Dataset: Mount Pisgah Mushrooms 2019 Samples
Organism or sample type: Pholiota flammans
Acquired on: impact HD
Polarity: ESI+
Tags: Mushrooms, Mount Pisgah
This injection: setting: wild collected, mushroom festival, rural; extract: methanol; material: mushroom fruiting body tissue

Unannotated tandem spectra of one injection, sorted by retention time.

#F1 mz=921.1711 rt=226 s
Peak m/z|Height
121.0033|2.6
147.0214|3.8
245.0294|4.8
329.0552|3.0
337.0643|2.1
339.0752|3.5
365.0560|3.5
365.0947|2.6
387.0455|2.4
403.0414|2.2
405.0569|5.2
407.0677|2.9
567.0909|50.0
568.0937|14.0
569.0983|2.1
593.1072|100.0
594.1108|41.9
595.1154|7.5

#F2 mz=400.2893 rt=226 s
Peak m/z|Height
98.0326|2.4
103.0273|3.9
112.0872|2.2
131.0256|55.4
132.0290|5.5
154.1009|2.2
182.1349|28.6
183.1383|3.6
188.0884|100.0
189.0916|13.2
196.1516|8.0
202.1041|3.5
253.2129|2.0
259.1663|2.7
270.2405|2.2
382.2780|3.2
383.2618|4.5
400.2891|32.1

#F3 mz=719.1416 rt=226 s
Peak m/z|Height
136.9995|7.3
147.0218|100.0
148.0256|16.5
175.0173|21.4
189.0364|29.2
203.0166|32.7
227.0200|14.4
231.0490|28.0
232.0530|7.9
243.0507|9.0
245.0311|44.3
269.0311|17.4
271.0106|30.8
287.0413|15.1
311.0441|7.9
313.0221|8.8
335.0797|15.2
363.0789|57.2
364.0770|11.0
365.0934|78.3
366.0990|19.1
377.0598|9.1
389.0939|13.6
391.0753|56.9
392.0787|18.7
403.0367|8.3
415.0741|12.8
433.0858|14.3
469.0907|8.8
471.0662|9.7
531.0936|8.6
565.1156|11.1
567.0981|7.5
591.1302|19.1
592.1335|7.8
719.1440|33.3

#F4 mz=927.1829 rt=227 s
Peak m/z|Height
121.0038|13.7
163.0202|2.8
175.0202|6.5
245.0312|15.2
268.9969|3.9
321.0310|3.6
329.0549|4.6
337.0635|9.4
339.0770|20.9
340.0791|5.4
363.0775|3.4
365.0587|20.6
366.0622|3.3
389.0559|4.4
401.0624|3.5
405.0536|17.5
406.0591|4.8
407.0700|24.5
408.0741|4.1
429.0517|2.6
443.0709|3.8
469.0540|3.4
471.0668|9.6
497.0492|6.7
503.0915|2.9
557.1085|7.0
567.0905|100.0
568.0928|36.9
569.0977|10.8
593.1033|2.9
594.1088|3.3
595.1169|3.6
833.1608|2.8
877.1479|7.6
878.1489|4.3
909.1767|4.2

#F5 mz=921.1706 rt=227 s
Peak m/z|Height
121.0045|2.7
147.0213|2.7
245.0288|4.5
329.0566|3.4
337.0610|3.5
339.0794|2.1
365.0574|3.9
365.0912|2.1
405.0528|5.1
407.0700|3.1
471.0674|2.1
567.0901|29.9
568.0907|4.1
593.1060|100.0
594.1096|39.5
595.1105|9.3

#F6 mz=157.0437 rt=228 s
Peak m/z|Height
62.9934|2.4
74.9919|4.0
77.0094|11.0
81.0416|2.7
86.9950|2.2
88.0023|2.6
89.0107|8.0
90.9901|8.7
91.0243|2.4
95.0209|4.2
101.0139|3.7
102.0201|15.7
103.0270|5.5
105.0178|11.2
113.0129|5.1
114.0214|5.3
115.0292|11.7
119.0266|3.3
126.0235|11.0
127.0311|19.2
128.0381|100.0
129.0415|10.5
131.0252|4.4
138.0285|2.8
139.0317|8.4
141.0439|2.5
142.0194|2.6
145.0436|8.4
155.0395|24.7
157.0447|7.2

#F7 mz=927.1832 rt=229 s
Peak m/z|Height
121.0033|5.1
245.0301|4.8
329.0557|10.8
330.0603|2.4
337.0616|2.4
339.0783|4.9
361.0817|4.5
365.0567|3.6
387.1992|3.4
405.0554|4.8
407.0685|5.3
471.0690|2.5
567.0908|100.0
568.0944|33.0
569.0970|6.7
593.1061|2.0
699.4368|2.4
877.1422|2.1

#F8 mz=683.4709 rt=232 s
Peak m/z|Height
116.0463|4.6
121.0046|14.9
147.0200|9.9
175.0195|5.9
203.0161|9.4
239.0178|4.6
241.2031|5.5
245.0257|6.7
335.0425|5.6
337.0579|7.1
339.0746|19.4
351.2060|24.5
353.2229|100.0
354.2236|16.2
365.0635|6.8
431.0659|5.2
449.0822|7.3
461.0822|8.6
471.0626|5.7
509.0808|4.8
567.0909|9.8
621.2949|4.7
622.0334|46.1
623.0351|13.3
681.2021|6.5

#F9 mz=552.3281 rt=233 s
Peak m/z|Height
86.0682|5.0
104.0806|25.0
124.9759|5.6
184.0547|100.0
185.0575|7.1
258.0959|2.1
452.2370|3.8
534.3167|6.3
535.3162|2.0
552.3259|11.3

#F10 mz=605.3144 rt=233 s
Peak m/z|Height
119.0240|1.3
147.0222|5.2
161.1121|1.3
203.0128|1.6
203.0369|2.1
242.2071|1.2
283.0207|1.6
301.1408|1.2
339.0740|1.4
349.1826|1.7
351.1889|1.3
365.0929|4.3
373.0270|1.2
389.0623|1.2
407.0638|1.7
431.0677|1.2
443.2568|19.4
444.2593|7.8
447.0270|1.7
485.2651|1.3
487.0564|1.7
603.0889|4.1
605.3135|100.0

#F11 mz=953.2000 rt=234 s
Peak m/z|Height
121.0050|6.4
147.0219|16.5
175.0203|7.0
189.0338|4.9
203.0168|4.4
227.0166|4.4
245.0307|16.7
329.0538|5.6
331.1405|10.4
337.0602|6.7
339.0754|11.6
347.0448|4.0
355.0734|10.1
363.0796|6.1
365.0597|7.4
365.0944|12.1
366.0982|3.6
389.0659|4.7
391.0753|9.9
405.0551|12.1
407.0685|9.2
431.0677|11.6
433.0861|12.4
443.0744|3.5
449.0899|4.2
471.0728|6.4
497.0801|6.1
523.0612|3.9
567.0919|97.4
568.0935|40.6
569.0973|9.3
593.1075|100.0
594.1117|37.4
595.1115|11.3
903.1624|8.8
935.1933|9.5

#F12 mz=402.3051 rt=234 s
Peak m/z|Height
103.0277|4.5
112.0869|2.7
127.0878|6.8
131.0255|59.3
132.0292|5.4
184.1508|52.7
185.1543|6.6
188.0884|100.0
189.0918|13.6
198.1674|8.9
202.1053|6.4
255.2299|2.4
259.1666|3.0
384.2940|3.8
385.2780|5.0
402.3046|43.0

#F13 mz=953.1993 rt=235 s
Peak m/z|Height
121.0033|7.7
147.0222|12.9
175.0193|4.7
189.0369|4.6
245.0300|12.5
268.9963|6.4
321.0306|4.0
329.0556|5.5
331.1425|4.0
337.0626|8.6
339.0742|8.9
347.0451|4.1
355.0726|13.5
356.0775|3.9
363.0821|6.7
365.0573|9.1
365.0945|11.0
366.0608|3.8
387.0975|6.4
391.0746|12.6
392.0724|3.7
405.0562|10.0
407.0715|13.7
431.0712|10.9
433.0861|12.7
471.0649|5.2
497.0533|4.2
497.0822|5.7
567.0911|100.0
568.0934|35.8
569.1013|7.6
593.1064|92.3
594.1107|31.2
595.1091|9.9
903.1584|8.6
904.1679|5.8

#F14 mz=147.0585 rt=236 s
Peak m/z|Height
61.9825|2.9
62.9917|11.6
65.0073|4.1
77.0091|9.7
78.0162|4.2
79.0243|2.4
90.9899|100.0
91.0266|21.2
91.9937|5.9
95.0212|4.8
103.0275|8.6
104.0359|4.9
105.0189|7.0
115.0290|10.0
117.0439|2.8
128.0354|4.7
131.0251|2.1

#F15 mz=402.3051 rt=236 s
Peak m/z|Height
103.0279|4.0
112.0886|3.0
127.0884|4.4
131.0256|55.4
132.0287|4.0
184.1508|38.8
185.1538|5.2
187.1035|2.6
188.0885|100.0
189.0924|13.7
198.1675|7.0
202.1042|4.6
259.1659|3.3
276.1929|3.1
384.2939|2.0
385.2784|4.6
402.3058|32.0

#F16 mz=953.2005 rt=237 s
Peak m/z|Height
121.0039|3.3
147.0220|10.0
189.0370|4.5
245.0296|10.3
329.0559|9.9
330.0595|2.8
339.0777|2.3
355.0749|3.0
361.0839|3.0
363.0786|4.8
365.0928|8.2
381.0934|2.7
391.0712|6.9
392.0754|2.8
405.0539|8.9
407.0650|2.6
429.0569|2.4
431.0696|2.6
433.0844|8.9
434.0961|2.9
449.0861|4.4
465.0773|2.9
471.0719|3.3
475.1002|3.7
491.0956|4.5
497.0511|2.5
497.0849|2.4
503.0941|3.0
567.0901|23.0
568.0944|9.5
569.1052|2.6
593.1074|100.0
594.1109|41.1
595.1118|7.2
903.1599|4.1
904.1580|3.4

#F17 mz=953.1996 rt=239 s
Peak m/z|Height
121.0029|4.8
147.0230|13.9
163.0188|6.2
175.0192|4.4
245.0310|17.0
329.0530|6.6
339.0788|5.6
363.0764|11.7
365.0941|15.7
381.0915|4.2
391.0743|13.6
392.0780|4.2
405.0518|12.8
406.0592|4.2
407.0660|4.3
415.0766|4.4
431.0682|5.7
433.0857|15.7
449.0822|14.1
450.0844|5.4
461.0829|5.1
465.0762|9.8
471.0649|8.4
475.0986|8.5
476.1074|4.7
477.0826|4.2
487.1026|7.4
491.0940|12.7
503.0941|4.5
504.1005|6.7
567.0927|8.3
593.1066|100.0
594.1104|38.8
595.1086|9.9
903.1669|9.4
904.1635|5.5

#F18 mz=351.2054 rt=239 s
Peak m/z|Height
91.0269|4.0
131.0600|1.9
147.0205|2.5
149.0752|2.3
165.1063|2.0
169.0355|2.7
180.1249|1.9
181.0845|1.8
197.0329|2.3
230.1264|2.0
234.1223|2.6
241.0928|2.4
245.0451|2.1
247.0690|1.8
252.1106|2.0
257.1789|1.8
277.2072|1.9
331.1462|3.8
333.1641|3.6
349.0574|3.0
351.2041|100.0

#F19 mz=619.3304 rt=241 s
Peak m/z|Height
127.0152|0.7
145.0269|0.6
163.0392|0.8
200.0255|0.5
203.0363|0.8
237.2061|0.6
255.2180|0.8
279.0271|0.6
331.9436|0.5
347.0865|0.9
365.0974|1.6
393.9660|1.1
413.9710|0.7
415.9679|0.7
455.9822|0.8
457.2730|14.8
458.2769|3.8
459.2778|0.6
473.2372|1.2
475.9886|1.1
477.9850|1.6
499.2858|0.8
540.0049|4.9
558.0169|1.4
619.3303|100.0

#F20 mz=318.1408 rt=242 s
Peak m/z|Height
84.9992|5.0
98.9486|11.5
118.9930|8.5
124.9672|6.3
124.9931|5.2
127.0150|5.9
127.9984|8.6
130.9940|7.6
140.0005|17.7
142.9796|6.8
144.0038|7.5
146.0009|17.2
149.0069|9.5
152.0016|12.2
153.0095|16.1
155.0071|23.8
158.9761|24.9
161.0074|32.4
162.0152|10.4
167.0083|5.5
170.0137|17.7
170.9766|12.1
176.0143|6.6
176.9867|10.3
182.0143|32.6
182.9776|7.5
188.9883|8.1
191.0208|96.2
200.0265|100.0
200.9895|61.9
219.0014|65.6
220.0052|5.7
237.0130|49.4
255.0251|5.6
261.0150|58.3
279.0258|58.8

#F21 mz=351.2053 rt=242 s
Peak m/z|Height
105.0440|5.0
110.9484|4.8
116.9930|6.1
117.0448|9.3
135.0966|6.4
145.0775|9.0
147.0231|11.3
157.0773|9.3
161.0058|4.8
184.0535|4.7
200.0261|8.5
220.0024|6.3
237.0095|6.1
279.0300|6.9
349.0672|9.6
349.1977|11.0
351.2055|100.0

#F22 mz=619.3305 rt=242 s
Peak m/z|Height
127.0147|0.6
145.0280|1.0
163.0398|0.6
200.0268|0.6
203.0357|1.2
237.2062|0.6
255.2169|0.8
261.0145|0.9
279.0265|1.0
311.1788|0.6
347.0868|1.9
365.0981|2.4
393.9631|0.7
413.9714|0.5
415.9677|0.6
455.9843|0.8
457.2734|20.9
458.2768|4.9
459.2777|0.8
473.2374|1.3
475.9878|0.8
477.9862|1.3
499.2850|0.9
540.0046|4.0
558.0152|1.3
619.3303|100.0

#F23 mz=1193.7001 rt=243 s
Peak m/z|Height
145.0282|2.8
163.0393|16.2
237.2046|10.7
255.2182|100.0
256.2206|22.4
257.2291|2.5
273.2300|8.1
274.2311|2.2
325.1035|5.6
475.1582|2.4
619.3289|5.8
620.3331|2.6
635.3057|5.1
641.3122|3.0

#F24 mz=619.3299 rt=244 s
Peak m/z|Height
125.9676|1.7
247.9185|1.3
248.9660|1.2
269.9259|1.6
274.9193|1.4
287.9359|1.3
289.9299|2.7
290.9145|1.8
309.9439|1.1
311.9377|2.0
329.9472|1.3
331.9447|4.3
333.9409|1.5
347.0869|1.6
351.9515|3.9
352.9351|1.4
353.9489|1.8
365.0972|3.0
373.9563|1.3
393.9647|8.3
395.9603|1.8
413.9713|5.6
415.9676|7.0
416.9558|1.1
455.9811|8.6
457.2733|19.2
457.9760|2.1
458.2748|5.5
475.9891|9.4
477.9858|15.0
478.9861|1.3
540.0034|40.6
541.0046|3.4
558.0150|15.8
559.0121|1.1
619.3301|100.0

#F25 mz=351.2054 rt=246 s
Peak m/z|Height
109.0711|5.9
121.0795|3.8
123.0166|6.2
131.0625|5.1
135.0569|3.9
138.0172|3.9
149.0406|4.0
159.0957|5.8
165.0681|3.8
195.0889|3.6
199.1272|3.8
219.1167|5.1
247.0649|3.7
273.0752|3.7
273.1017|4.7
277.2051|8.9
278.2130|4.5
315.1561|15.0
333.1644|56.5
334.1697|14.1
335.1786|4.3
335.2097|8.0
349.0532|4.6
349.1430|4.4
349.1932|6.7
351.2046|100.0

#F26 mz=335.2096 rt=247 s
Peak m/z|Height
79.0253|1.2
81.0411|1.6
91.0279|1.5
95.0570|1.7
105.0431|2.7
107.0578|1.8
110.9497|2.8
121.0759|1.5
128.9611|1.2
133.0767|1.5
151.0913|1.3
152.0912|1.2
167.0186|3.0
169.0338|1.2
187.0431|1.6
203.0433|1.3
229.0585|2.4
247.0716|3.0
271.1088|1.4
277.2041|2.1
278.2051|1.2
299.1863|4.5
315.1520|2.0
317.1972|57.6
318.2015|8.2
319.2060|1.5
333.1651|17.0
335.2095|100.0

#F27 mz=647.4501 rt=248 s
Peak m/z|Height
317.1985|16.3
318.2021|3.3
335.2098|100.0
336.2130|20.9
337.2162|2.2

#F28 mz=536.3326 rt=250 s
Peak m/z|Height
86.0681|2.9
104.0807|17.6
124.9758|4.0
184.0546|100.0
185.0582|7.0
258.0973|2.1
500.3103|3.2
518.3216|15.7
519.3234|5.1

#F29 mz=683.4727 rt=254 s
Peak m/z|Height
335.2089|2.0
351.2047|5.5
353.2213|100.0
354.2239|22.9
355.2281|4.4
367.2383|10.2
368.2416|10.2
369.1851|13.2
369.2437|2.0
387.1983|6.0
622.0283|6.8

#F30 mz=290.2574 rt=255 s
Peak m/z|Height
88.0475|23.0
118.0616|9.3
122.0556|3.1
151.0903|5.5
242.2327|100.0
243.2364|12.5
272.2445|5.0
290.2581|36.5

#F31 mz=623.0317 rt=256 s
Peak m/z|Height
331.9430|6.7
351.9539|5.5
393.9621|12.6
413.9720|8.0
415.9662|8.7
455.9837|11.8
457.9758|4.3
475.9904|14.1
477.9855|29.6
540.0041|80.8
541.0064|8.3
558.0160|24.3
623.0309|100.0

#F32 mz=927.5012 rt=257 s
Peak m/z|Height
84.9995|9.1
111.0188|17.3
113.0336|9.7
129.0312|42.1
147.0430|8.3
147.0949|3.2
171.0449|49.2
171.0981|3.7
172.0471|5.7
184.0555|3.5
189.0571|100.0
190.0606|8.0
231.0729|3.2
239.0770|6.5
251.1656|23.6
252.1695|4.3
253.1804|3.1
269.1757|16.8
270.1824|5.3
271.1924|4.8
281.2128|13.7
282.2163|2.9
299.2286|8.0
335.1246|4.9
351.1156|3.8
377.2766|18.2
378.2808|8.4
395.2878|45.3
396.2897|9.3
413.2975|27.6
414.3027|7.6
431.3099|13.7
432.3137|3.5
891.4760|5.6
892.4794|4.0
927.4962|4.5

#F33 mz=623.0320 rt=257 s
Peak m/z|Height
289.9307|5.5
331.9429|10.7
351.9531|7.4
393.9630|14.0
413.9710|11.1
415.9669|9.6
455.9821|14.1
457.9801|4.8
475.9898|18.0
477.9843|28.6
478.9829|3.9
540.0043|88.0
541.0057|9.3
558.0151|27.8
623.0316|100.0

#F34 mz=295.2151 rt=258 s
Peak m/z|Height
79.0251|6.3
81.0045|7.1
81.0402|4.5
91.0269|12.6
93.0420|8.0
95.0219|15.1
95.0581|11.0
97.0378|4.4
99.0538|2.9
105.0437|10.4
107.0223|3.6
107.0580|5.9
109.0737|3.4
117.0456|6.3
119.0610|8.0
121.0404|2.8
121.0768|3.8
123.0563|3.0
131.0613|10.3
133.0773|10.8
135.0572|3.6
145.0789|5.1
147.0942|6.1
149.1102|3.8
151.0900|100.0
152.0938|14.7
159.0945|5.9
161.0757|25.5
163.0916|4.9
165.1077|6.7
175.0920|3.4
177.1078|28.4
179.1231|3.3
275.1899|3.2
277.2041|3.2
293.1984|3.5

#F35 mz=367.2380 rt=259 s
Peak m/z|Height
93.0409|5.4
121.0756|4.1
135.0948|4.6
147.0204|3.9
147.0954|3.8
149.1127|5.8
151.0926|4.5
163.1316|4.6
169.0843|3.9
195.0433|4.2
197.0286|3.7
210.9485|3.6
216.1209|4.0
269.1659|8.0
349.1573|6.0
365.2216|17.1
367.2375|100.0

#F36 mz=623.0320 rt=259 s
Peak m/z|Height
289.9290|4.2
290.9154|3.9
331.9454|8.4
351.9503|4.2
353.9460|3.7
393.9640|14.0
413.9705|8.3
415.9657|10.6
455.9838|13.6
457.9776|5.7
475.9896|16.5
477.9840|29.1
540.0038|81.3
541.0058|9.3
558.0146|25.8
623.0305|100.0

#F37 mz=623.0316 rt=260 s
Peak m/z|Height
289.9314|4.8
331.9442|8.7
351.9501|5.0
353.9448|3.6
373.9563|3.6
393.9631|17.6
413.9708|7.5
415.9654|9.4
455.9830|13.9
457.9833|5.8
475.9904|17.2
477.9850|28.7
478.9857|3.7
540.0037|80.0
541.0073|10.5
558.0151|21.5
623.0323|100.0

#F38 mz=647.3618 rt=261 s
Peak m/z|Height
145.0278|0.7
163.0384|0.6
203.0360|0.8
335.2097|0.6
347.0869|1.3
365.0989|1.6
485.3054|13.2
486.3095|3.4
487.3101|0.5
501.2715|0.7
527.3180|0.5
647.3621|100.0

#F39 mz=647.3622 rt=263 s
Peak m/z|Height
203.0337|1.4
333.1887|0.5
335.2081|0.9
347.0868|1.4
365.0974|2.7
485.3055|18.8
486.3080|4.7
487.3119|0.8
527.3154|0.7
647.3620|100.0

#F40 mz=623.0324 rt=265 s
Peak m/z|Height
289.9330|6.0
331.9444|8.2
351.9502|5.1
373.9557|3.9
393.9633|16.9
413.9706|9.3
415.9684|9.3
455.9824|16.1
457.9805|5.1
475.9888|18.5
477.9852|31.4
540.0037|87.2
541.0056|10.1
558.0150|28.7
623.0314|100.0
